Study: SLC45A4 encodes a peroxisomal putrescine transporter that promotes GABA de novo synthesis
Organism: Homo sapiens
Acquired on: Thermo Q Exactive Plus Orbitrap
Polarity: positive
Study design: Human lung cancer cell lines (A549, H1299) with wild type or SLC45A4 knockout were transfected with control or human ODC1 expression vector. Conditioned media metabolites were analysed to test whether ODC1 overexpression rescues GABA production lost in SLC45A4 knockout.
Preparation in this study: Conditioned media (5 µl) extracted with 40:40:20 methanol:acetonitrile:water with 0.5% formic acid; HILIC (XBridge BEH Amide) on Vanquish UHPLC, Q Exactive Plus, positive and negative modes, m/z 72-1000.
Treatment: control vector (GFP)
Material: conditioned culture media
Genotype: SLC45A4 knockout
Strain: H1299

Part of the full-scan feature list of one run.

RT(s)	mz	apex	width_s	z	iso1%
87	345.232	7.2e4	17	-	-
87	525.307	6.1e4	11	-	-
87	129.139	6.0e4	10	-	-
87	338.968	5.6e4	10	-	-
87	465.286	5.5e4	8	-	-
87	111.067	5.5e4	27	-	-
87	152.071	5.2e4	23	-	-
87	300.646	4.6e4	4	-	-
87	237.144	4.5e4	3	-	-
87	432.281	2.6e5	19	1	21
87	328.197	2.0e5	21	-	-
87	270.155	1.9e5	25	-	-
87	402.234	1.1e5	23	-	-
87	305.157	7.8e4	16	-	-
87	169.170	5.7e4	17	-	-
87	183.052	4.9e4	35	-	-
87	185.165	6.6e4	28	-	-
87	117.030	4.6e4	16	-	-
88	280.954	2.1e5	20	-	-
88	476.307	1.9e5	21	-	-
88	245.100	1.3e5	24	-	-
88	648.381	1.0e5	11	-	-
88	226.073	6.4e4	15	-	-
88	591.938	5.0e4	3	-	-
88	168.102	5.0e4	17	-	-
88	519.321	4.6e4	3	-	-
88	314.181	2.2e5	24	-	-
88	652.412	9.7e4	9	-	-
88	357.236	6.7e4	6	-	-
88	389.258	6.2e4	14	-	-
88	407.262	6.1e4	9	-	-
88	158.118	5.6e4	36	-	-
88	481.281	4.8e4	5	-	-
88	260.044	1.7e5	12	-	-
88	182.026	7.3e4	19	-	-
88	131.071	5.5e4	35	-	-
89	608.386	1.3e5	10	-	-
89	180.102	1.1e5	23	-	-
89	234.170	7.2e4	20	-	-
89	309.218	6.4e4	25	-	-
89	490.286	6.1e4	16	-	-
89	100.051	6.0e4	30	-	-
89	318.264	6.0e4	14	-	-
89	282.155	5.6e4	37	-	-
89	613.360	5.4e4	7	-	-
89	73.029	4.5e4	31	-	-
89	240.152	6.0e4	24	-	-
89	218.108	5.6e4	17	-	-
89	521.337	4.9e4	9	-	-
89	446.260	7.6e4	22	-	-
90	133.983	1.9e5	21	-	-
90	477.310	5.1e4	15	-	-
90	204.016	4.8e4	8	-	-
90	604.354	1.0e5	17	-	-
91	257.179	6.5e4	20	-	-
91	230.140	4.5e4	10	-	-
91	516.302	7.9e4	22	-	-
91	116.071	6.8e4	29	-	-
91	115.062	6.6e4	37	-	-
91	226.144	6.1e4	20	-	-
91	591.346	6.0e4	16	-	-
91	503.294	4.4e4	7	-	-
92	520.334	1.7e5	19	-	-
92	323.197	6.3e4	14	-	-
92	241.061	5.4e4	12	-	-
92	177.039	4.7e4	7	-	-
92	107.071	4.5e4	12	-	-
92	560.328	8.8e4	20	-	-
92	75.101	4.8e4	26	-	-
92	301.205	7.9e4	22	-	-
93	127.123	7.3e4	28	-	-
93	146.019	8.1e4	22	-	-
93	547.320	7.2e4	16	-	-
93	75.045	1.0e5	21	-	-
94	173.129	6.6e4	30	-	-
94	138.055	5.4e4	34	-	-
94	256.014	1.6e5	14	-	-
94	163.112	6.1e4	38	-	-
94	183.102	4.9e4	31	-	-
94	96.056	4.5e4	25	-	-
94	799.766	4.5e4	3	-	-
94	610.932	1.3e5	7	1	33
94	591.938	1.2e5	8	-	-
94	232.014	5.4e4	4	-	-
94	197.122	4.9e4	30	-	-
95	595.915	5.7e4	2	-	-
95	202.144	4.6e4	9	-	-
95	267.144	5.0e4	4	-	-
95	682.488	4.5e4	8	-	-
97	178.108	4.6e4	19	-	-
98	193.108	5.1e4	32	-	-
98	533.886	6.1e4	6	-	-
98	583.933	5.0e4	5	-	-
98	226.034	4.6e4	7	-	-
99	613.941	6.9e4	7	-	-
99	525.307	4.6e4	4	-	-
99	162.907	1.7e5	25	-	-
100	247.885	5.3e4	19	-	-
101	254.124	5.1e4	37	-	-
102	74.061	8.6e4	30	-	-
